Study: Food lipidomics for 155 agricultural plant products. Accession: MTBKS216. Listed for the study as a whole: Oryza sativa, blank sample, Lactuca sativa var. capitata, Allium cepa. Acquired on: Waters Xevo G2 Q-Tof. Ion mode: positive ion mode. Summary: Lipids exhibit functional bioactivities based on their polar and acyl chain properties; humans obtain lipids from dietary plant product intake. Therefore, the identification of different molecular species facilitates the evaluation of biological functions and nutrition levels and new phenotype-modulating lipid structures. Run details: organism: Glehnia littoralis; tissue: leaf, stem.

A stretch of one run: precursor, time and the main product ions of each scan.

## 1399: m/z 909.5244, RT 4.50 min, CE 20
MID-SIZE PEAKS (5-30%): 541.206	572.206	597.196	599.183	599.211	632.228	909.529
BIG PEAKS (above 30% of base peak): 569.201	570.207	571.204	598.201	629.224	630.226	631.226

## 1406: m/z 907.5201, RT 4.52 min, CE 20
SMALL PEAKS (below 5%): 542.208	601.228	848.519
MID-SIZE PEAKS (5-30%): 541.211	571.204	598.201	628.218	631.225	907.519
BIG PEAKS (above 30% of base peak): 569.202	570.206	597.198	629.223	630.223

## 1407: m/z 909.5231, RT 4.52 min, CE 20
MID-SIZE PEAKS (5-30%): 541.211	572.214	597.199	599.209	632.237	907.517	909.511
BIG PEAKS (above 30% of base peak): 569.205	570.204	571.201	598.201	629.225	630.227	631.220

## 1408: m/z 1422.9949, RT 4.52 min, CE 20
SMALL PEAKS (below 5%): 569.193	598.197	875.494	919.344
MID-SIZE PEAKS (5-30%): 597.193	628.195	628.232	629.181	630.234	906.513	909.520
BIG PEAKS (above 30% of base peak): 629.236	907.525	908.525

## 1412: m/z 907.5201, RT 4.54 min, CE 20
MID-SIZE PEAKS (5-30%): 495.149	541.207	571.211	597.168	598.190	599.193	628.217	631.214
BIG PEAKS (above 30% of base peak): 569.200	570.205	597.197	629.223	630.221	907.523

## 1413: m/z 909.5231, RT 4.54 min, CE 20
MID-SIZE PEAKS (5-30%): 571.176	572.210	597.199	598.193	599.207	629.200	907.511	909.528
BIG PEAKS (above 30% of base peak): 569.201	570.208	571.204	629.223	630.226	631.225

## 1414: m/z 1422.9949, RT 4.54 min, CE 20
SMALL PEAKS (below 5%): 597.194	628.200	630.201	1422.978
MID-SIZE PEAKS (5-30%): 569.192	628.221	630.233	631.212	635.860	906.511	909.528
BIG PEAKS (above 30% of base peak): 629.225	907.524	908.520

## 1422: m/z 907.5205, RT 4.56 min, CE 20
MID-SIZE PEAKS (5-30%): 569.177	570.196	570.222	597.197	598.206	617.253	628.216	629.147	631.222	847.502
BIG PEAKS (above 30% of base peak): 569.209	571.204	629.221	630.222

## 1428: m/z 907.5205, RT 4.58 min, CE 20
MID-SIZE PEAKS (5-30%): 570.199	570.228	571.192	571.220	598.198	601.231	628.222	630.201	631.191	631.241
BIG PEAKS (above 30% of base peak): 569.200	597.195	629.222	630.237

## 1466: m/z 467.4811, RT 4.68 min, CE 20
MID-SIZE PEAKS (5-30%): 109.096	112.125	125.126	129.136	282.283	327.061	338.335	400.840	410.417
BIG PEAKS (above 30% of base peak): 109.105	110.101	123.114	391.392

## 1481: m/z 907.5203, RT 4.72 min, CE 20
MID-SIZE PEAKS (5-30%): 541.209	571.216	601.227	630.246	631.214	631.239	819.499	879.520	907.526
BIG PEAKS (above 30% of base peak): 569.201	570.206	628.215	629.223	630.224

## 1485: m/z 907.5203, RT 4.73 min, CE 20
MID-SIZE PEAKS (5-30%): 541.191	541.215	542.206	571.209	601.222	629.140	630.192	631.221	879.521
BIG PEAKS (above 30% of base peak): 569.200	570.206	628.215	629.224	630.230

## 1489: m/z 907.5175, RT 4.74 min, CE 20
MID-SIZE PEAKS (5-30%): 541.208	569.170	570.224	571.209	600.218	602.224	629.195	631.232	907.516
BIG PEAKS (above 30% of base peak): 569.208	570.203	628.216	629.222	630.233

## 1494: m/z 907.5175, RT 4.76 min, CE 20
MID-SIZE PEAKS (5-30%): 541.207	570.184	570.202	571.198	601.241	629.165	880.530	907.521
BIG PEAKS (above 30% of base peak): 569.207	628.209	629.199	629.223	630.229	631.223

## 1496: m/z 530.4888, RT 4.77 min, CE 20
SMALL PEAKS (below 5%): 139.099	473.456
MID-SIZE PEAKS (5-30%): 122.071	530.482
BIG PEAKS (above 30% of base peak): 121.067	138.090

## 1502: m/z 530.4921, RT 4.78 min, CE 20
SMALL PEAKS (below 5%): 109.099	122.094	136.078	139.094	187.150	516.219
MID-SIZE PEAKS (5-30%): 122.068	473.413
BIG PEAKS (above 30% of base peak): 121.068	138.092	530.490

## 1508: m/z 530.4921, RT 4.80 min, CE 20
SMALL PEAKS (below 5%): 105.040	147.096	153.118	164.176	410.427
MID-SIZE PEAKS (5-30%): 105.035	122.069	123.041	137.137	138.098	147.117	530.493
BIG PEAKS (above 30% of base peak): 121.066	138.091

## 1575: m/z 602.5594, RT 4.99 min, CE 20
SMALL PEAKS (below 5%): 246.035	534.237	546.520	584.392
MID-SIZE PEAKS (5-30%): 122.068	123.118	544.426	544.491	544.545	545.482
BIG PEAKS (above 30% of base peak): 121.066	138.094	544.509	545.511

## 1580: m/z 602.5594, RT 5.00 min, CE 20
MID-SIZE PEAKS (5-30%): 121.054	121.099	122.071	145.096	179.100	211.143	544.533	545.503	546.510	547.720
BIG PEAKS (above 30% of base peak): 121.065	138.091	544.502	545.529

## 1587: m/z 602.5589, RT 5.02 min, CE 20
MID-SIZE PEAKS (5-30%): 121.055	122.064	122.071	139.107	165.964	175.151	215.114	424.434	501.121	545.487
BIG PEAKS (above 30% of base peak): 121.066	138.091	544.506	545.510

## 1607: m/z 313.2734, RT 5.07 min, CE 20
BIG PEAKS (above 30% of base peak): 109.102	110.102	125.074	134.097	137.128	137.139	163.150	187.171	190.194	201.193	240.234	302.032

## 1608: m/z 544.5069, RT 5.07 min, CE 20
SMALL PEAKS (below 5%): 122.077	123.070	139.034	140.104	432.380
MID-SIZE PEAKS (5-30%): 120.991	122.068	138.101	139.096	424.439
BIG PEAKS (above 30% of base peak): 121.063	121.070	138.092	544.500

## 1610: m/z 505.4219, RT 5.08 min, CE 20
SMALL PEAKS (below 5%): 111.014	127.040	135.118	137.061	139.018	153.018	153.058	156.043	263.037
MID-SIZE PEAKS (5-30%): 155.029	155.039	165.057
BIG PEAKS (above 30% of base peak): 139.040	505.425

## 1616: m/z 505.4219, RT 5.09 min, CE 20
SMALL PEAKS (below 5%): 123.120	127.038	137.063	151.041	153.061	155.064	179.079	224.196	487.427
MID-SIZE PEAKS (5-30%): 155.035	165.050	165.061
BIG PEAKS (above 30% of base peak): 139.040	505.424

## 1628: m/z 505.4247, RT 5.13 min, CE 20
MID-SIZE PEAKS (5-30%): 111.120	123.043	137.059	166.035	183.061	378.742	387.382
BIG PEAKS (above 30% of base peak): 139.035	139.046	155.036	165.052	166.059

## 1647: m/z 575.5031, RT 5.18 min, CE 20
SMALL PEAKS (below 5%): 121.096	147.119	149.126	151.150	180.147	263.227
MID-SIZE PEAKS (5-30%): 109.103	123.122	203.180	240.241	313.281	314.276	347.298
BIG PEAKS (above 30% of base peak): 575.509

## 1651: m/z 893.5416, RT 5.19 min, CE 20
SMALL PEAKS (below 5%): 481.186	558.225	585.219	834.533
MID-SIZE PEAKS (5-30%): 557.224	583.218	584.224	617.246
BIG PEAKS (above 30% of base peak): 555.224	556.225	614.237	615.244	616.246	893.542

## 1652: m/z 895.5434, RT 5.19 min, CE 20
MID-SIZE PEAKS (5-30%): 558.231	583.216	584.219	585.221	614.240	618.243	893.524	895.547
BIG PEAKS (above 30% of base peak): 555.221	556.223	557.224	615.239	616.244	617.245

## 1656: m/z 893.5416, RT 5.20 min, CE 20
SMALL PEAKS (below 5%): 481.184	558.229	833.517
MID-SIZE PEAKS (5-30%): 557.225	583.217	584.220	585.221	617.244
BIG PEAKS (above 30% of base peak): 555.223	556.225	614.235	615.243	616.245	893.539

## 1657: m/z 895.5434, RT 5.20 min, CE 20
MID-SIZE PEAKS (5-30%): 558.228	583.216	584.222	585.218	614.237	618.245	893.540
BIG PEAKS (above 30% of base peak): 555.223	556.225	557.224	615.243	616.245	617.244	895.543

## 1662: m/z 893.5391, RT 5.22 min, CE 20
SMALL PEAKS (below 5%): 481.185	582.212	833.522
MID-SIZE PEAKS (5-30%): 557.226	583.218	584.221	585.217	617.245
BIG PEAKS (above 30% of base peak): 555.223	556.225	614.236	615.243	616.244	893.540

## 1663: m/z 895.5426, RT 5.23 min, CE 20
MID-SIZE PEAKS (5-30%): 558.227	583.219	584.219	585.221	614.238	618.247	893.541
BIG PEAKS (above 30% of base peak): 555.223	556.226	557.224	615.241	616.244	617.245	895.541

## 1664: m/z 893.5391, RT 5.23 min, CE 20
SMALL PEAKS (below 5%): 481.187	582.209	833.515
MID-SIZE PEAKS (5-30%): 557.226	583.219	584.221	585.220	617.246
BIG PEAKS (above 30% of base peak): 555.224	556.228	614.238	615.244	616.246	893.542

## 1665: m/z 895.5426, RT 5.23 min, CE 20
MID-SIZE PEAKS (5-30%): 558.225	583.218	584.220	585.221	614.236	618.249	893.547
BIG PEAKS (above 30% of base peak): 555.223	556.226	557.227	615.244	616.247	617.245	895.546

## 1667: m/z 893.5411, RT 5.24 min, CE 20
SMALL PEAKS (below 5%): 481.188	582.213	833.521
MID-SIZE PEAKS (5-30%): 557.223	583.217	584.220	585.219	617.244
BIG PEAKS (above 30% of base peak): 555.223	556.226	614.235	615.242	616.244	893.538

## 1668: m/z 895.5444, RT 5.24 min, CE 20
MID-SIZE PEAKS (5-30%): 558.225	583.216	584.219	585.217	614.237	618.247	893.541
BIG PEAKS (above 30% of base peak): 555.222	556.225	557.223	615.241	616.243	617.242	895.541

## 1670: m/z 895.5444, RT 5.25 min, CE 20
MID-SIZE PEAKS (5-30%): 558.230	583.218	584.219	585.221	614.235	618.250	893.542
BIG PEAKS (above 30% of base peak): 555.224	556.226	557.223	615.242	616.244	617.245	895.543

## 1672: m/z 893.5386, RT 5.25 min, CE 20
SMALL PEAKS (below 5%): 482.190	582.207
MID-SIZE PEAKS (5-30%): 481.186	557.225	583.218	584.221	585.220	617.245
BIG PEAKS (above 30% of base peak): 555.222	556.225	614.235	615.241	616.244	893.540

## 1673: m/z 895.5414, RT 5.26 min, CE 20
MID-SIZE PEAKS (5-30%): 558.225	583.217	584.220	585.220	614.236	618.244	893.535
BIG PEAKS (above 30% of base peak): 555.222	556.225	557.225	615.242	616.243	617.244	895.542

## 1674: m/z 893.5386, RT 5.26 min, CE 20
SMALL PEAKS (below 5%): 582.208	587.245
MID-SIZE PEAKS (5-30%): 481.187	557.224	583.215	584.220	585.219	617.244
BIG PEAKS (above 30% of base peak): 555.222	556.226	614.236	615.242	616.244	893.539

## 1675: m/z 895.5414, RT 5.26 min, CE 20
MID-SIZE PEAKS (5-30%): 558.227	583.217	584.218	585.216	614.237	618.244	893.541
BIG PEAKS (above 30% of base peak): 555.223	556.225	557.223	615.242	616.243	617.244	895.541

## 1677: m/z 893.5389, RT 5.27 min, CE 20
SMALL PEAKS (below 5%): 481.186	482.192	833.515
MID-SIZE PEAKS (5-30%): 557.222	583.217	584.220	585.221	617.243
BIG PEAKS (above 30% of base peak): 555.224	556.226	614.236	615.242	616.245	893.538

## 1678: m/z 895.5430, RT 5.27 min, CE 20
MID-SIZE PEAKS (5-30%): 558.226	583.217	584.218	585.218	614.237	618.248	893.537
BIG PEAKS (above 30% of base peak): 555.224	556.226	557.223	615.241	616.242	617.243	895.541

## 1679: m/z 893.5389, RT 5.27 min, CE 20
SMALL PEAKS (below 5%): 481.189	482.193	558.226
MID-SIZE PEAKS (5-30%): 557.224	583.217	584.221	585.222	617.244
BIG PEAKS (above 30% of base peak): 555.224	556.226	614.237	615.242	616.243	893.538

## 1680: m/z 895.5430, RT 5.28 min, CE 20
MID-SIZE PEAKS (5-30%): 558.228	583.219	584.221	585.218	614.238	618.241	893.543
BIG PEAKS (above 30% of base peak): 555.222	556.226	557.224	615.242	616.244	617.244	895.545

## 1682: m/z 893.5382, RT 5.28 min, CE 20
SMALL PEAKS (below 5%): 482.188	833.519
MID-SIZE PEAKS (5-30%): 481.185	557.225	583.218	584.219	585.218	617.244
BIG PEAKS (above 30% of base peak): 555.222	556.223	614.235	615.241	616.242	893.539

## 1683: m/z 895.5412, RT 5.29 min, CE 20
MID-SIZE PEAKS (5-30%): 558.225	583.216	584.219	585.221	614.238	618.245	893.538
BIG PEAKS (above 30% of base peak): 555.222	556.226	557.223	615.242	616.244	617.242	895.540

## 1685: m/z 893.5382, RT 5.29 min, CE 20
SMALL PEAKS (below 5%): 481.185	482.193	582.209	585.231
MID-SIZE PEAKS (5-30%): 557.224	583.217	584.219	617.243
BIG PEAKS (above 30% of base peak): 555.223	556.227	614.236	615.243	616.242	893.538

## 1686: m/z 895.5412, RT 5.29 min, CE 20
MID-SIZE PEAKS (5-30%): 558.225	583.216	584.220	585.217	614.239	618.250	893.540
BIG PEAKS (above 30% of base peak): 555.224	556.226	557.227	615.241	616.245	617.244	895.548

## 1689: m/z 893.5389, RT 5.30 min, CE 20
SMALL PEAKS (below 5%): 482.195	582.210	585.215
MID-SIZE PEAKS (5-30%): 481.188	557.224	583.220	584.223	617.245
BIG PEAKS (above 30% of base peak): 555.223	556.223	614.238	615.241	616.243	893.538

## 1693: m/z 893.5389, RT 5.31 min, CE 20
SMALL PEAKS (below 5%): 482.192	582.220	585.216
MID-SIZE PEAKS (5-30%): 481.180	557.223	583.216	584.219	617.243
BIG PEAKS (above 30% of base peak): 555.223	556.226	614.232	615.240	616.241	893.539

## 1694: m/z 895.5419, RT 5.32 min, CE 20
MID-SIZE PEAKS (5-30%): 558.224	583.213	584.221	585.215	614.235	618.246	893.532	895.542
BIG PEAKS (above 30% of base peak): 555.222	556.225	557.223	615.239	616.242	617.242

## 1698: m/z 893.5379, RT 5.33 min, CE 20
SMALL PEAKS (below 5%): 481.195	482.187
MID-SIZE PEAKS (5-30%): 556.245	557.222	583.199	583.223	584.224	617.239
BIG PEAKS (above 30% of base peak): 555.222	556.224	614.234	615.240	616.243	893.537

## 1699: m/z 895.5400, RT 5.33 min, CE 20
MID-SIZE PEAKS (5-30%): 558.224	583.213	585.206	614.238	618.241	893.544
BIG PEAKS (above 30% of base peak): 555.222	556.223	557.220	584.208	615.242	616.241	617.242	895.541

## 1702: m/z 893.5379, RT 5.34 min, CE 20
SMALL PEAKS (below 5%): 482.185	582.202
MID-SIZE PEAKS (5-30%): 557.211	557.234	583.217	584.219	585.224	617.245
BIG PEAKS (above 30% of base peak): 555.221	556.223	614.237	615.242	616.243	893.537

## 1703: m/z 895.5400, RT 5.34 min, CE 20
MID-SIZE PEAKS (5-30%): 558.229	584.220	585.228	614.233	617.229	617.257	618.233	893.534	895.544
BIG PEAKS (above 30% of base peak): 555.221	556.224	557.221	615.246	616.243

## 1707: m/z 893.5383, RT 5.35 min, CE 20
SMALL PEAKS (below 5%): 583.240
MID-SIZE PEAKS (5-30%): 556.208	556.231	557.222	583.205	584.222	616.239	616.260	617.229	617.285
BIG PEAKS (above 30% of base peak): 555.226	614.238	615.242	893.535

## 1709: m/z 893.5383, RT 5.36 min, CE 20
MID-SIZE PEAKS (5-30%): 481.187	557.219	583.213	584.220	585.224	617.235	617.270
BIG PEAKS (above 30% of base peak): 555.223	556.227	614.228	615.242	615.265	616.242	893.538

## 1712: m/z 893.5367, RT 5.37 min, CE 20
MID-SIZE PEAKS (5-30%): 556.214	557.229	584.216	586.148	616.214	617.234	893.528
BIG PEAKS (above 30% of base peak): 555.204	555.231	556.234	583.209	614.236	615.240	616.251

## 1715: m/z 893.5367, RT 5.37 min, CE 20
MID-SIZE PEAKS (5-30%): 557.234	570.184	583.210	614.207	615.200	616.273	617.230
BIG PEAKS (above 30% of base peak): 555.226	556.221	557.211	614.244	615.232	616.233	893.539

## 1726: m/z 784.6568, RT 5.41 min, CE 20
MID-SIZE PEAKS (5-30%): 147.115	175.153	407.358
BIG PEAKS (above 30% of base peak): 107.089	149.135	151.068	151.078	184.066	184.078	191.107	203.184	205.125	645.593	749.622

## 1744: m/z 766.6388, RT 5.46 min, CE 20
MID-SIZE PEAKS (5-30%): 109.105	121.100	159.122	163.147	189.168	191.117	191.177	205.123	205.132	217.116	257.225	750.626
BIG PEAKS (above 30% of base peak): 151.079	191.106

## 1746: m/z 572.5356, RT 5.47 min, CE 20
SMALL PEAKS (below 5%): 109.103	139.096
MID-SIZE PEAKS (5-30%): 122.065
BIG PEAKS (above 30% of base peak): 121.067	138.093	572.538

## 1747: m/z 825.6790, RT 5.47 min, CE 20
MID-SIZE PEAKS (5-30%): 191.103	191.115	203.178	231.179	233.219	262.265	546.849	629.640	648.616	666.642	793.623
BIG PEAKS (above 30% of base peak): 184.068	184.076	280.267

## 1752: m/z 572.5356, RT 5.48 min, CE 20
SMALL PEAKS (below 5%): 452.456	561.821
MID-SIZE PEAKS (5-30%): 122.062	122.072
BIG PEAKS (above 30% of base peak): 121.066	138.094	572.535

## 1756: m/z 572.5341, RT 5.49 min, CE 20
SMALL PEAKS (below 5%): 123.071	139.095
MID-SIZE PEAKS (5-30%): 122.071
BIG PEAKS (above 30% of base peak): 121.066	138.094	572.534

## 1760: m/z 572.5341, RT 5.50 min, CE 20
MID-SIZE PEAKS (5-30%): 122.068	139.095
BIG PEAKS (above 30% of base peak): 121.066	138.093	572.536

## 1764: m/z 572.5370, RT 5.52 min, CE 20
SMALL PEAKS (below 5%): 139.096	478.493
MID-SIZE PEAKS (5-30%): 122.070
BIG PEAKS (above 30% of base peak): 121.067	138.094	572.540

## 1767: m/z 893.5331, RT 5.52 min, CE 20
SMALL PEAKS (below 5%): 557.191	583.199	833.518
MID-SIZE PEAKS (5-30%): 481.156	481.187	557.207	557.232	617.241	893.526
BIG PEAKS (above 30% of base peak): 555.220	556.222	614.235	615.238	616.241

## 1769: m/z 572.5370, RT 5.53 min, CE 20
MID-SIZE PEAKS (5-30%): 122.062	122.070
BIG PEAKS (above 30% of base peak): 121.067	138.093	572.529

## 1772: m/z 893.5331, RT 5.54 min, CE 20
SMALL PEAKS (below 5%): 482.176	557.206	583.216
MID-SIZE PEAKS (5-30%): 481.186	556.223	557.233	617.244	893.528
BIG PEAKS (above 30% of base peak): 555.218	614.232	615.236	616.235

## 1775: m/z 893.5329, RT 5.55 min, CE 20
SMALL PEAKS (below 5%): 481.174	481.195	583.211	587.240
MID-SIZE PEAKS (5-30%): 482.182	557.222	617.186	617.237	893.541
BIG PEAKS (above 30% of base peak): 555.221	556.220	614.232	615.236	616.237

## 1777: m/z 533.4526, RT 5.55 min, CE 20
SMALL PEAKS (below 5%): 119.095	127.040	140.050	151.044	153.056	166.049	183.072	203.100	515.445
MID-SIZE PEAKS (5-30%): 155.036	165.057	173.123
BIG PEAKS (above 30% of base peak): 139.041	533.454

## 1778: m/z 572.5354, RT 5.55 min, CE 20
SMALL PEAKS (below 5%): 109.099	198.139
MID-SIZE PEAKS (5-30%): 122.072
BIG PEAKS (above 30% of base peak): 121.068	138.093	572.543

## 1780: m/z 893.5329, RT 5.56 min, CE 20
SMALL PEAKS (below 5%): 482.189	583.213	618.224
MID-SIZE PEAKS (5-30%): 481.190	556.223	557.222	617.243	893.533
BIG PEAKS (above 30% of base peak): 555.218	614.231	615.238	616.239

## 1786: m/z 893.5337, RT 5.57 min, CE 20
SMALL PEAKS (below 5%): 481.170	481.187	482.189	482.211	615.179
MID-SIZE PEAKS (5-30%): 556.226	557.221	617.241	893.531
BIG PEAKS (above 30% of base peak): 555.221	614.233	615.238	616.239

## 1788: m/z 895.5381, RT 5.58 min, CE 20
SMALL PEAKS (below 5%): 481.182	482.181	618.233	893.497	893.538
MID-SIZE PEAKS (5-30%): 558.227	895.534
BIG PEAKS (above 30% of base peak): 555.222	556.224	557.218	614.232	615.238	616.240	617.239

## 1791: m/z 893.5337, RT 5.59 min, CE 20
SMALL PEAKS (below 5%): 481.177	515.228	583.217
MID-SIZE PEAKS (5-30%): 482.200	556.223	557.219	617.241	893.525
BIG PEAKS (above 30% of base peak): 555.224	614.232	615.237	616.239

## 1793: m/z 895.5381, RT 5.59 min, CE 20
SMALL PEAKS (below 5%): 893.545
MID-SIZE PEAKS (5-30%): 405.292	482.190	557.225	558.224	614.201	618.252	895.539
BIG PEAKS (above 30% of base peak): 555.217	556.222	614.234	615.238	616.239	617.237

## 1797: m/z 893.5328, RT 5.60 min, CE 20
SMALL PEAKS (below 5%): 481.177	482.196	500.353	557.200	592.524
MID-SIZE PEAKS (5-30%): 557.231	616.256	617.238	893.533
BIG PEAKS (above 30% of base peak): 555.223	556.225	614.236	615.238	616.229

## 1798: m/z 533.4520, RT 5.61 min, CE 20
SMALL PEAKS (below 5%): 123.046	123.110	127.044	137.064	140.043	151.042	153.053	165.041	166.060
MID-SIZE PEAKS (5-30%): 155.036	165.060	170.095
BIG PEAKS (above 30% of base peak): 139.042	533.454

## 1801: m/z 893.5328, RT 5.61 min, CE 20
SMALL PEAKS (below 5%): 481.165	482.180
MID-SIZE PEAKS (5-30%): 481.182	555.236	557.209	557.226	616.209	617.243	893.528
BIG PEAKS (above 30% of base peak): 555.215	556.220	614.230	615.235	616.245

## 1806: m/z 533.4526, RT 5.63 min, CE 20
SMALL PEAKS (below 5%): 119.092	123.045	124.120	128.043	137.060	140.046	166.062
MID-SIZE PEAKS (5-30%): 127.037	151.035	155.034	165.057	525.271
BIG PEAKS (above 30% of base peak): 139.042	533.456

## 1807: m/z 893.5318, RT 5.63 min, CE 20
SMALL PEAKS (below 5%): 481.191	501.824	584.194	617.247	839.640
MID-SIZE PEAKS (5-30%): 481.162	556.224	557.221	615.209	893.533
BIG PEAKS (above 30% of base peak): 555.222	614.233	615.236	616.241

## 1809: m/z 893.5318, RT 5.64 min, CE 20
SMALL PEAKS (below 5%): 481.195	556.192	557.248	580.006	583.187	615.113
MID-SIZE PEAKS (5-30%): 556.229	557.219	614.187	617.227
BIG PEAKS (above 30% of base peak): 555.217	614.232	615.239	616.234

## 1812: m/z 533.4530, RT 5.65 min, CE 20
SMALL PEAKS (below 5%): 121.106	155.027
MID-SIZE PEAKS (5-30%): 119.091	123.032	127.040	139.027	151.079	155.037	156.027	165.057	169.051	408.334
BIG PEAKS (above 30% of base peak): 139.040	533.450

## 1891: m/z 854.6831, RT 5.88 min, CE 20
MID-SIZE PEAKS (5-30%): 137.135	139.149	256.213	256.228	311.269	371.260	396.359	397.376	676.640	694.664	695.647
BIG PEAKS (above 30% of base peak): 184.074	255.212	395.368

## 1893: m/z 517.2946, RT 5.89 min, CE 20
SMALL PEAKS (below 5%): 174.974	202.108	246.055	311.095	509.086
MID-SIZE PEAKS (5-30%): 176.966	177.975	245.046	246.026	246.039	314.102
BIG PEAKS (above 30% of base peak): 175.977	244.032	517.295

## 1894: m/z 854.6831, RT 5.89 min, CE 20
MID-SIZE PEAKS (5-30%): 149.132	184.084	256.211	303.229	311.271	316.280	396.378	485.925	676.663	694.661
BIG PEAKS (above 30% of base peak): 184.071	255.209	395.369	397.383

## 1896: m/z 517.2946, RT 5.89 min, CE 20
SMALL PEAKS (below 5%): 174.962	174.974	175.934	176.964	176.971	381.128	384.173
MID-SIZE PEAKS (5-30%): 149.133	175.977	177.975	177.981	244.040
BIG PEAKS (above 30% of base peak): 246.042	517.298

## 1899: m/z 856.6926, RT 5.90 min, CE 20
MID-SIZE PEAKS (5-30%): 109.104	147.118	175.152	262.249	395.364	397.272	398.388	673.623	694.656	695.664	856.681
BIG PEAKS (above 30% of base peak): 184.074	397.373	397.391
